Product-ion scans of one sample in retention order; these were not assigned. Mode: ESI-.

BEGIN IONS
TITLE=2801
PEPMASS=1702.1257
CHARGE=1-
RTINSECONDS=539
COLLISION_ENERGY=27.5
134.3380 398
155.9827 464
219.0044 559
303.2336 737
422.1062 536
589.1833 642
1118.7040 778
1178.6572 999
END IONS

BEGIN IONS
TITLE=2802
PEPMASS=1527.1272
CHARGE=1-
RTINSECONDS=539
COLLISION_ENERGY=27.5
175.4421 266
181.5857 251
255.2335 551
303.2333 999
467.5666 330
536.4974 280
561.7747 278
615.0870 276
767.5361 489
END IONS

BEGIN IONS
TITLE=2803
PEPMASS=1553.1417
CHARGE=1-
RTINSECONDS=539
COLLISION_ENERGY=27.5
108.9264 174
127.8219 216
140.2279 175
223.8824 284
281.2504 428
285.2120 266
303.2343 999
396.1069 338
409.5748 327
602.2421 327
END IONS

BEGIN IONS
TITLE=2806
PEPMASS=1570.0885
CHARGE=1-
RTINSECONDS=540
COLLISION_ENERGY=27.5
116.9861 392
123.5288 398
132.8758 371
135.0246 400
146.1126 421
203.0498 445
216.9029 516
227.9688 472
279.2007 552
1254.5443 767
1360.6879 890
1494.8345 999
END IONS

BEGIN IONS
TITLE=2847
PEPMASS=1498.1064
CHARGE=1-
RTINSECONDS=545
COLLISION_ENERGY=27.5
151.0955 262
179.1912 257
205.9474 263
241.2183 390
288.2929 999
527.4187 312
740.5547 413
END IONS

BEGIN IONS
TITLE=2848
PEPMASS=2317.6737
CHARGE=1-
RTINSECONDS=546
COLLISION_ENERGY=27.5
255.2334 304
279.2332 999
280.2364 72
480.3098 68
742.5406 470
743.5447 86
END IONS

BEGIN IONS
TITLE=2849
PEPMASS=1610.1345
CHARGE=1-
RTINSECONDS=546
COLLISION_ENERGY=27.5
168.0433 48
224.0706 31
255.2334 286
259.2440 59
279.2021 41
279.2332 999
281.2488 348
303.2332 864
480.3114 65
506.3217 102
742.5411 282
792.5560 315
END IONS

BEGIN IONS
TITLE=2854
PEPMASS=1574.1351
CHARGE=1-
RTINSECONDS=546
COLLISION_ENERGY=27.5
154.6327 34
228.7830 33
255.2339 261
279.2330 999
742.5405 385
END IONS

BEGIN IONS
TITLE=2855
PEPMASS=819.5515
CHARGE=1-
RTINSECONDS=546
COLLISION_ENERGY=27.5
60.0916 39
61.9883 999
72.0049 39
91.9762 177
255.2351 59
258.1057 41
279.2325 165
280.2362 113
281.2436 68
371.1368 41
752.1411 52
END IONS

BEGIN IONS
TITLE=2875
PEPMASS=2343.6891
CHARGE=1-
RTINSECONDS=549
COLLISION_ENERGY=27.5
255.2336 205
279.2332 999
280.2362 90
281.2487 144
480.3113 50
742.5401 278
743.5436 63
768.5563 141
END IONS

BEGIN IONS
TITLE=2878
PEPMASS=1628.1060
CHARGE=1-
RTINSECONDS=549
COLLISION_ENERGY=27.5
112.9871 999
156.7226 94
279.2357 679
293.7495 141
300.8185 127
382.6237 176
402.1173 156
420.3838 132
505.4109 193
560.7762 153
743.5464 258
931.9570 207
1027.1438 212
1109.7043 197
END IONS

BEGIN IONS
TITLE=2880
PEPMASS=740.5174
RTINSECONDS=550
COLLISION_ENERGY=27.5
152.9970 70
241.2177 325
288.2926 999
303.2331 39
304.2359 52
END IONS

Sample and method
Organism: Mus musculus
Acquired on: Thermo Q Exactive Orbitrap
Sample: medium: linoleic acid-enriched diet; treatment: dimethyl fumarate; material: blood plasma; sample source: Plasma; diet: LA; chromatography: Reversed phase; Thermo Acclaim C30 (150 x 2.1mm,3um)
Dataset: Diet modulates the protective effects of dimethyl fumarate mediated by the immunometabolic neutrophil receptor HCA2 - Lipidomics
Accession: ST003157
